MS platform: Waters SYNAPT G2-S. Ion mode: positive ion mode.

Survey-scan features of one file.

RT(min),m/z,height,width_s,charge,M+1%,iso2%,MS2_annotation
4.42,207.1123,1.1e4,16,-,-,-,
4.42,130.0653,1.0e4,12,-,-,-,
4.42,830.1234,1.0e4,50,1,29,-,
4.42,115.0546,9.9e3,12,-,-,-,
4.54,664.1686,5.3e5,16,1,23,-,
4.54,686.1501,1.6e5,16,1,24,-,
4.54,348.0692,3.7e4,59,1,12,-,C10H15N5O7P+
4.54,439.0994,3.5e4,54,1,23,5,C17H20N4O8P+
4.54,702.1162,3.1e4,16,-,-,-,
4.54,437.1502,3.0e4,16,-,-,-,
4.54,708.1317,3.0e4,16,-,-,-,
4.54,283.6002,2.6e4,16,-,-,-,
4.54,351.5613,2.6e4,16,-,-,-,
4.54,261.1296,1.9e4,12,-,-,-,
4.54,566.1918,1.8e4,16,-,-,-,
4.54,718.0841,1.8e4,16,-,-,-,
4.54,130.0500,1.6e4,16,-,-,-,
4.63,302.1952,3.3e4,26,-,-,-,
4.63,439.2258,2.5e4,17,-,-,-,
4.69,593.0575,3.9e4,17,-,-,-,
4.69,592.8067,3.3e4,17,2,80,-,
4.69,819.3836,1.6e4,17,-,-,-,
4.69,615.3455,1.5e4,17,2,74,-,
4.69,528.8206,1.4e4,17,2,59,-,
4.69,410.5663,1.3e4,17,3,67,-,
4.83,468.2450,1.3e4,21,-,-,-,
4.91,530.2782,1.2e4,25,-,-,-,
4.98,304.1742,7.2e4,30,-,-,-,
4.98,207.1126,2.1e4,12,-,-,-,
4.98,229.1542,1.2e4,21,-,-,-,
4.98,116.0707,1.1e4,21,-,-,-,
5.04,675.7721,4.0e4,16,2,78,-,
5.04,664.7814,3.9e4,16,2,81,-,
5.04,615.3458,2.6e4,16,-,-,-,
5.04,688.2727,1.2e4,12,-,-,-,
5.12,261.1442,1.0e4,12,-,-,-,
5.18,648.2928,1.9e4,26,1,38,-,
5.27,136.0620,2.4e5,17,-,-,-,
5.27,298.0958,2.1e5,17,-,-,-,
5.27,305.1587,2.7e4,17,-,-,-,
5.41,622.3212,2.7e4,21,-,-,-,
5.41,622.0712,2.1e4,16,-,-,-,
5.47,279.6849,1.3e4,26,2,36,-,
5.53,295.0925,1.4e4,16,-,-,-,
5.68,246.1691,1.3e4,17,-,-,-,
5.76,305.1570,4.6e4,17,-,-,-,
5.76,492.1439,3.0e4,17,-,-,-,
5.76,480.7747,1.9e4,21,-,-,-,
5.82,494.0153,1.2e4,38,-,-,-,
5.82,493.7634,9.9e3,17,2,81,-,
5.91,786.1600,3.8e4,25,1,32,-,
5.91,348.0691,2.6e4,30,1,15,-,
5.91,622.3194,2.4e4,16,-,-,-,
5.91,808.1416,2.2e4,25,1,36,-,
5.97,432.0852,4.2e4,12,-,-,-,
5.97,439.0994,2.6e4,63,1,21,-,
5.97,136.0618,1.4e4,68,-,-,-,
6.03,678.2862,1.3e4,16,-,-,-,
6.11,435.2040,4.3e4,17,1,29,-,
6.17,727.3727,2.0e4,33,3,101,-,
6.17,493.7628,1.0e4,21,2,63,-,
6.32,285.0972,2.4e4,56,1,19,-,
6.46,789.3779,1.3e4,26,-,-,-,
6.46,767.3967,1.2e4,12,-,-,-,
6.61,384.7702,1.0e4,35,-,-,-,
6.75,505.7726,1.4e4,26,2,60,-,
6.90,377.1441,9.9e4,12,-,-,-,
7.02,777.8784,2.9e4,39,2,57,-,
7.02,777.6273,1.9e4,35,2,136,-,
7.02,630.7236,1.5e4,17,-,-,-,
7.02,630.9239,1.2e4,21,-,-,-,
7.02,525.7689,1.1e4,21,-,-,-,
7.17,663.3389,1.1e4,21,-,-,-,
7.25,234.1482,3.3e4,17,-,-,-,C14H20NO2+
7.31,759.1666,4.5e4,30,-,-,-,
7.31,758.5658,2.9e4,25,1,43,-,
7.31,759.3676,2.8e4,34,-,-,-,
7.40,758.9670,6.6e4,25,1,4,-,
7.40,758.7665,6.4e4,25,1,7,-,
7.46,509.2654,1.1e4,34,-,-,-,
7.46,629.8215,1.1e4,21,2,97,-,
7.60,660.9109,1.9e5,26,-,-,-,
7.60,679.0613,1.5e5,26,-,-,-,
7.60,679.2048,1.4e5,26,-,-,-,
7.60,770.7274,1.2e5,26,-,-,-,
7.60,678.9181,1.1e5,26,-,-,-,
7.60,770.5604,9.0e4,26,2,80,-,
7.60,792.0705,7.1e4,26,-,-,-,
7.60,594.3047,6.0e4,26,-,-,-,
7.60,709.9292,5.7e4,14,-,-,-,
7.60,791.9035,5.5e4,26,3,124,-,
7.60,679.4911,5.4e4,26,-,-,-,
7.60,710.0723,5.2e4,26,-,-,-,
7.60,678.7747,4.9e4,26,-,-,-,
7.60,661.3400,4.9e4,30,-,-,-,
7.60,792.4045,4.5e4,26,-,-,-,
7.60,594.1792,4.2e4,26,2,56,-,
7.60,709.7859,4.0e4,26,-,-,-,
7.60,710.2169,3.6e4,14,-,-,-,
7.60,594.5547,3.3e4,26,-,-,-,
7.60,679.6356,3.2e4,14,-,-,-,
7.60,670.9155,2.7e4,26,-,-,-,
7.60,791.7358,2.5e4,30,1,61,-,
7.60,771.3933,2.3e4,23,-,-,-,
7.60,670.7728,2.2e4,26,-,-,-,
7.60,478.2326,2.1e4,12,-,-,-,
7.60,827.9161,2.0e4,30,3,129,-,
7.60,546.6199,2.0e4,26,3,71,-,
7.60,546.7872,1.9e4,26,-,-,-,
7.60,642.3318,1.9e4,34,-,-,-,
7.60,578.7986,1.9e4,26,-,-,-,
7.60,642.4745,1.9e4,23,-,-,-,
7.60,828.4155,1.7e4,26,-,-,-,
7.60,658.8349,1.6e4,26,-,-,-,
7.60,637.3105,1.4e4,26,-,-,-,
7.60,642.1895,1.4e4,23,-,-,-,
7.60,642.6192,1.4e4,23,-,-,-,
7.60,551.4526,1.1e4,18,-,-,-,
7.60,621.1892,1.0e4,23,-,-,-,
7.67,710.3585,2.4e4,26,-,-,-,
7.67,587.3037,1.6e4,26,-,-,-,
7.75,679.5548,1.6e4,14,-,-,-,
7.81,660.7675,2.1e5,30,-,-,-,
7.81,660.6242,1.8e5,26,-,-,-,
7.81,661.0542,1.4e5,26,-,-,-,
7.81,770.8947,1.1e5,26,-,-,-,
7.81,679.3484,9.8e4,26,-,-,-,
7.81,578.2978,9.1e4,30,-,-,-,
7.81,578.4229,8.6e4,26,-,-,-,
7.81,661.1975,8.5e4,30,-,-,-,
7.81,660.4815,7.5e4,26,1,30,-,
7.81,578.1724,7.4e4,26,2,47,-,
7.81,578.5481,6.2e4,26,-,-,-,
7.81,594.4300,5.0e4,26,-,-,-,
7.81,771.2287,4.5e4,26,-,-,-,
7.81,770.3934,4.1e4,30,-,-,-,
7.81,578.0467,3.2e4,23,-,-,-,
7.81,565.5994,2.9e4,21,3,120,-,
7.81,679.7755,1.9e4,26,-,-,-,
7.81,594.8053,1.4e4,21,-,-,-,
7.81,659.3366,1.4e4,26,-,-,-,
7.81,566.0455,1.4e4,21,-,-,-,
7.81,782.5666,1.3e4,26,-,-,-,
7.81,709.6408,1.2e4,39,-,-,-,
7.81,551.2861,1.1e4,39,-,-,-,
7.81,546.4532,1.1e4,23,-,-,-,
7.90,621.3120,1.1e4,39,-,-,-,
8.02,758.9638,5.5e4,21,-,-,-,
8.02,777.8786,2.3e4,25,2,69,-,
8.10,580.3014,1.1e4,30,-,-,-,
8.16,758.7659,1.8e5,17,-,-,-,
8.16,759.1663,1.7e5,17,-,-,-,
8.16,759.3662,1.0e5,17,-,-,-,
8.16,758.5656,8.2e4,17,1,27,-,
8.16,637.3091,2.2e4,34,-,-,-,
8.16,791.3718,1.1e4,30,-,-,-,
8.16,688.3481,1.1e4,26,-,-,-,
8.25,793.3714,1.2e4,22,-,-,-,
8.25,841.1031,1.1e4,21,3,150,-,
8.75,779.3865,1.6e4,14,1,42,-,
8.75,757.4039,1.5e4,14,-,-,-,
8.75,848.3975,1.2e4,14,-,-,-,
8.95,638.9240,1.1e4,16,-,-,-,
8.95,273.1664,1.0e4,21,-,-,-,
9.10,750.3952,2.8e4,14,-,-,-,
9.10,750.5962,2.5e4,14,-,-,-,
9.10,750.1923,1.1e4,14,-,-,-,
9.30,752.3672,1.1e4,22,1,75,-,
9.60,735.4023,1.9e4,27,-,-,-,
9.75,839.3002,4.8e4,18,-,-,-,
9.75,783.3737,3.3e4,18,-,-,-,
9.75,767.0013,2.9e4,40,-,-,-,
9.75,832.9011,2.9e4,22,-,-,-,
9.75,755.8708,2.5e4,26,2,50,-,
9.75,799.8088,2.2e4,22,-,-,-,
9.75,840.3959,1.7e4,36,-,-,-,
9.75,766.6286,1.6e4,28,2,143,-,
9.75,842.8469,1.4e4,45,-,-,-,
9.75,765.1349,1.3e4,18,-,-,-,
9.75,807.3840,1.3e4,26,1,59,78,
9.75,770.1398,1.1e4,31,-,-,-,
9.81,799.5710,6.2e4,22,-,-,-,
9.81,799.3813,5.2e4,27,-,-,-,
9.81,808.8438,4.7e4,22,-,-,-,
9.81,808.8937,4.4e4,22,-,-,-,
9.81,730.0009,4.3e4,18,-,-,-,
9.81,808.6922,4.3e4,28,-,-,-,
9.81,808.9427,3.6e4,22,-,-,-,
9.81,730.1764,3.5e4,18,-,-,-,
9.81,808.6417,3.5e4,22,-,-,-,
9.81,808.9930,3.4e4,22,-,-,-,
9.81,785.5918,2.8e4,27,-,-,-,
9.81,766.8764,2.7e4,28,-,-,-,
9.81,770.3748,2.5e4,40,-,-,-,
9.81,766.7529,2.5e4,31,-,-,-,
9.81,756.1246,2.2e4,22,-,-,-,
9.81,785.3846,2.2e4,22,1,54,-,
9.81,770.2316,1.8e4,22,-,-,-,
9.81,797.3802,1.7e4,35,1,48,-,
9.81,803.3942,1.6e4,31,-,-,-,
9.81,764.3694,1.5e4,37,2,69,-,
9.81,730.3485,1.5e4,31,-,-,-,
9.81,730.9097,1.5e4,18,-,-,-,
9.81,729.3498,1.5e4,31,-,-,-,
9.81,802.1447,1.4e4,31,-,-,-,
9.81,799.9096,1.3e4,23,-,-,-,
9.81,783.2787,1.3e4,18,1,67,-,
9.81,756.7115,1.2e4,40,-,-,-,
9.81,840.3492,1.2e4,31,-,-,-,
9.81,801.3847,1.1e4,23,-,-,-,
9.81,845.3569,1.1e4,35,-,-,-,
9.81,770.5670,1.1e4,27,-,-,-,
9.81,785.9072,1.0e4,37,-,-,-,
9.81,732.3571,9.9e3,31,-,-,-,
9.90,770.3271,2.3e4,22,-,-,-,
9.90,822.3970,1.2e4,35,-,-,-,
9.96,845.9592,6.9e4,22,-,-,-,
9.96,846.1589,5.2e4,22,-,-,-,
9.96,846.2597,4.5e4,18,-,-,-,
9.96,763.5470,1.6e4,17,-,-,-,
9.96,802.9376,1.5e4,31,2,83,-,
9.96,848.2533,1.1e4,22,-,-,-,
9.96,763.6320,1.0e4,26,-,-,-,
9.96,791.3815,1.0e4,62,-,-,-,
10.03,746.3793,1.8e5,13,-,-,-,
10.03,746.4630,1.6e5,13,-,-,-,
10.03,746.2958,1.6e5,13,-,-,-,
10.03,814.1409,1.5e5,13,-,-,-,
10.03,746.5463,1.3e5,13,-,-,-,
10.03,814.2318,1.3e5,13,-,-,-,
10.03,814.0494,1.3e5,13,-,-,-,
10.03,814.3226,1.1e5,13,-,-,-,
10.03,689.0422,9.6e4,13,-,-,-,
10.03,688.9657,9.5e4,13,-,-,-,
10.03,689.1204,9.2e4,13,-,-,-,
10.03,814.4135,8.5e4,13,-,-,-,
10.03,689.1965,7.5e4,13,-,-,-,
10.03,746.1293,6.6e4,13,-,-,-,
10.03,813.8666,6.2e4,13,-,-,-,
10.03,746.7142,6.2e4,13,-,-,-,
10.03,814.5056,5.2e4,13,-,-,-,
10.03,764.9423,3.3e4,13,-,-,-,
10.03,765.0881,2.5e4,31,-,-,-,
10.03,765.2282,1.6e4,26,-,-,-,
10.18,835.4100,3.7e4,35,-,-,-,
10.18,835.3000,3.0e4,14,-,-,-,
10.18,800.3923,1.1e4,18,-,-,-,
10.42,596.2963,2.6e4,22,-,-,-,
10.48,480.2750,1.8e6,13,-,-,-,
10.48,462.2646,1.2e6,13,-,-,-,
10.63,536.2617,6.4e4,18,1,28,-,C26H43NO7S [M+Na]+
10.63,558.2433,3.2e4,22,-,-,-,
10.63,335.2350,1.6e4,22,-,-,-,
10.69,496.2695,1.5e5,22,1,26,-,C26H42NO6S+
10.69,478.2591,9.1e4,22,1,27,-,C26H40NO5S+
10.69,518.2511,5.2e4,14,-,-,-,
10.69,460.2487,4.1e4,22,1,28,-,
10.69,822.6779,1.5e4,30,-,-,-,
10.69,820.4279,1.2e4,22,-,-,-,
10.84,462.2654,6.5e6,13,1,36,-,
10.84,480.2752,1.3e6,13,1,26,-,
10.84,337.2511,1.1e6,13,-,-,-,
10.84,538.2777,6.1e5,18,1,26,-,
10.84,520.2672,1.8e5,13,1,26,-,
10.84,502.2567,7.1e4,13,-,-,-,
10.84,126.0219,4.9e4,18,-,-,-,
10.84,640.2677,1.6e4,34,1,38,-,
10.92,560.2593,1.2e5,16,1,26,-,
10.99,631.3428,1.1e4,39,-,-,-,
11.05,542.2488,2.6e4,16,-,-,-,
11.13,355.2614,2.3e5,18,1,23,-,
11.13,373.2716,6.2e4,21,-,-,-,
11.13,431.2743,5.5e4,14,-,-,-,
11.13,671.3361,2.6e4,21,1,42,-,
11.13,511.2995,1.8e4,30,-,-,-,
11.19,391.2070,5.6e4,18,-,-,-,
11.19,411.3231,1.2e4,21,-,-,-,
11.34,464.2804,1.1e6,21,1,26,7,
11.34,522.2830,1.6e5,16,1,28,-,
11.34,429.2592,1.3e5,18,-,-,-,
11.34,504.2723,6.0e4,30,1,26,-,
11.34,353.2456,5.5e4,18,-,-,-,
11.34,371.2564,4.2e4,18,-,-,-,
11.34,486.2621,3.8e4,26,-,-,-,
11.34,339.2668,2.8e4,25,-,-,-,
11.34,389.2670,1.7e4,18,-,-,-,
11.34,471.3074,1.2e4,56,-,-,-,
11.34,453.2969,1.1e4,30,-,-,-,
11.43,437.3026,5.1e4,16,-,-,-,
11.43,301.2148,4.7e4,16,1,21,-,
11.43,455.3126,3.2e4,16,1,42,-,
11.43,399.3237,1.8e4,18,-,-,-,
11.43,439.3175,1.5e4,16,1,29,-,
11.43,417.3336,1.5e4,25,-,-,-,
11.43,475.3369,1.5e4,30,-,-,-,
11.43,457.3260,1.1e4,21,-,-,-,
11.49,544.2646,1.0e5,35,1,27,-,
11.49,482.2904,4.2e4,26,-,-,-,
11.49,560.2384,2.0e4,16,-,-,-,
11.49,381.3129,1.3e4,18,-,-,-,
11.49,288.2885,1.1e4,16,-,-,-,
11.55,355.2619,3.7e6,12,1,24,-,
11.55,431.2747,6.7e5,18,-,-,-,
11.55,373.2722,5.3e5,18,-,-,-,C24H37O3+
11.55,337.2514,1.6e5,16,1,24,-,
11.55,319.2404,9.2e4,21,-,-,-,
11.55,213.1633,3.4e4,16,-,-,-,
11.55,245.1529,3.2e4,21,-,-,-,
11.55,159.1167,2.5e4,16,-,-,-,
11.55,199.1480,2.2e4,16,-,-,-,
11.55,247.1685,2.0e4,25,-,-,-,
11.55,227.1787,1.8e4,25,-,-,-,
11.55,145.1012,1.8e4,16,-,-,-,
11.55,255.2097,1.5e4,21,-,-,-,
11.55,273.1840,1.4e4,26,-,-,-,
11.55,239.1788,1.4e4,30,-,-,-,
11.55,211.1475,1.0e4,21,-,-,-,
11.55,147.1168,1.0e4,46,-,-,-,
11.70,495.3052,1.1e4,39,-,-,-,
11.78,389.1917,2.6e4,17,-,-,-,
11.78,615.3491,2.1e4,23,1,44,-,
11.78,335.2184,1.5e4,17,-,-,-,
11.78,413.3031,1.4e4,17,-,-,-,
11.84,839.4545,4.2e4,17,-,-,-,
11.84,839.6569,3.6e4,17,-,-,-,
11.84,411.2875,3.6e4,14,-,-,-,
11.84,839.2565,3.5e4,17,1,23,-,
11.84,839.8568,2.7e4,17,-,-,-,
11.84,268.2625,2.0e4,12,-,-,-,
11.84,429.2983,1.8e4,14,-,-,-,
11.84,393.2785,1.8e4,14,-,-,-,
11.84,839.0591,1.7e4,21,-,-,-,
11.84,840.0559,1.5e4,17,-,-,-,
11.84,447.3055,1.4e4,17,-,-,-,
11.84,483.3076,1.3e4,17,-,-,-,
11.84,469.2917,1.2e4,17,-,-,-,
11.84,341.2074,1.1e4,21,-,-,-,
11.93,475.1375,3.5e4,42,1,35,17,
11.93,441.3370,2.4e4,16,-,-,-,
11.93,279.1227,1.1e4,26,-,-,-,
11.99,516.3060,3.2e4,26,-,-,-,
11.99,397.3085,2.7e4,17,-,-,-,
11.99,655.3414,2.4e4,12,-,-,-,
11.99,613.3333,2.1e4,17,-,-,-,
11.99,359.2179,1.5e4,21,1,23,-,
11.99,415.3180,1.2e4,35,1,28,-,
12.05,369.2774,1.5e5,21,1,26,-,
12.05,445.2904,1.4e5,16,1,24,-,
12.05,437.1915,1.2e5,17,-,-,-,
12.05,387.2877,9.7e4,21,-,-,-,
12.05,415.2094,3.7e4,21,-,-,-,
12.05,492.3060,3.4e4,25,-,-,-,
12.05,337.2511,3.2e4,16,1,28,-,
12.05,119.0857,3.2e4,12,-,-,-,
12.05,514.2873,1.8e4,16,-,-,-,
12.05,279.0925,1.1e4,72,1,23,-,
12.13,500.2749,1.1e5,17,-,-,-,LPE 20:5; C25H42NO7P [M+H]+
12.13,385.2334,1.0e5,17,-,-,-,
12.13,327.2310,3.0e4,21,-,-,-,
12.13,443.2744,2.4e4,16,-,-,-,
12.13,802.5315,2.2e4,39,-,-,-,
12.13,662.3253,2.1e4,26,-,-,-,
12.13,461.2853,1.9e4,21,-,-,-,
12.13,476.2798,1.4e4,25,-,-,-,
12.13,383.2178,1.4e4,17,-,-,-,
12.19,614.3294,2.1e4,14,-,-,-,
12.19,466.2962,2.0e4,14,-,-,-,
12.19,397.1608,2.0e4,39,-,-,-,
12.19,212.9698,1.6e4,39,-,-,-,
12.19,307.1871,1.1e4,14,-,-,-,
12.19,490.2888,1.0e4,21,-,-,-,
12.28,542.3218,7.8e5,17,1,28,-,LPC 20:5; C28H48NO7P [M+H]+
12.28,516.3038,2.8e5,17,1,24,-,
12.28,566.3209,2.3e5,22,-,-,-,
12.28,518.3212,1.8e5,17,-,-,-,
12.28,780.5478,1.5e5,34,1,43,-,C42H80NNaO8P+
12.28,565.3074,5.7e4,12,-,-,-,
12.28,540.3032,4.6e4,22,-,-,-,
12.28,457.2306,2.5e4,26,-,-,-,
12.28,357.1688,1.9e4,39,-,-,-,
12.28,413.3037,1.4e4,17,-,-,-,
12.28,463.3030,1.3e4,22,-,-,-,
12.34,688.3422,3.3e5,17,-,-,-,
12.34,239.0910,1.4e4,34,-,-,-,
12.34,383.3292,1.4e4,21,-,-,-,
12.42,494.3221,2.1e6,16,1,24,-,
12.42,664.3425,2.6e5,12,-,-,-,
12.42,476.3115,6.6e4,16,-,-,-,
12.49,568.3378,5.6e6,12,-,-,-,
12.49,526.2911,4.5e6,16,-,-,-,LPE 22:6; C27H44NO7P [M+H]+
12.49,184.0732,5.5e5,17,1,5,1,
12.49,385.2724,3.4e5,12,1,25,-,
12.49,332.3303,8.9e4,17,-,-,-,
12.49,125.0000,2.0e4,47,-,-,-,
12.49,544.2660,1.4e4,17,-,-,-,
12.55,544.3385,8.7e6,16,1,51,-,
12.55,520.3380,2.7e6,16,1,28,-,
12.55,502.2908,1.2e6,16,1,25,-,
12.55,526.3270,4.3e5,16,1,29,-,
12.55,284.3306,3.7e5,12,-,-,-,
